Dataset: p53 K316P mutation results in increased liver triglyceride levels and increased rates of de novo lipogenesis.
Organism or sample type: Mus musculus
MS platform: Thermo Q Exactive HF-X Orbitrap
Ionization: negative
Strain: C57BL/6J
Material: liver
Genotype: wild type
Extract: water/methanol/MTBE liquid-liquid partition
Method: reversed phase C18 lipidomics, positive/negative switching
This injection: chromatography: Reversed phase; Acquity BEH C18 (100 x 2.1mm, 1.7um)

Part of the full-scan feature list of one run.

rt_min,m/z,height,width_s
14.21,377.0863,1.6e5,12
14.21,308.9978,1.4e5,88
14.21,459.0265,1.3e5,77
14.21,491.0143,1.2e5,30
14.21,502.9958,1.1e5,39
14.21,478.9944,9.7e4,5
14.21,396.9917,9.6e4,19
14.21,426.9822,9.0e4,8
14.23,1121.9225,7.5e5,8
14.23,927.9478,2.9e5,7
14.23,467.0139,1.5e5,38
14.23,1062.9050,1.5e5,6
14.23,1797.2102,1.5e5,8
14.23,312.9914,1.4e5,18
14.23,864.5484,1.4e5,25
14.23,323.0134,1.4e5,38
14.23,1498.9830,1.1e5,8
14.23,778.7681,1.1e5,5
14.23,1446.9520,1.1e5,11
14.23,832.5117,1.0e5,10
14.23,425.2589,9.4e4,12
14.23,387.0077,8.8e4,14
14.26,1035.8853,3.6e5,8
14.26,648.0468,1.2e5,34
14.26,791.5452,1.2e5,19
14.26,511.0198,1.1e5,18
14.26,1075.0746,9.9e4,19
14.26,419.0131,9.6e4,30
14.26,499.0019,9.0e4,22
14.26,424.9860,8.5e4,16
14.26,400.9861,8.4e4,23
14.28,954.8522,3.6e5,7
14.28,423.0077,1.7e5,112
14.28,991.8547,1.6e5,5
14.28,387.0260,1.3e5,76
14.28,605.0045,1.3e5,27
14.28,268.9856,1.3e5,43
14.28,512.9982,1.2e5,42
14.28,529.3061,1.2e5,8
14.28,362.9886,1.2e5,11
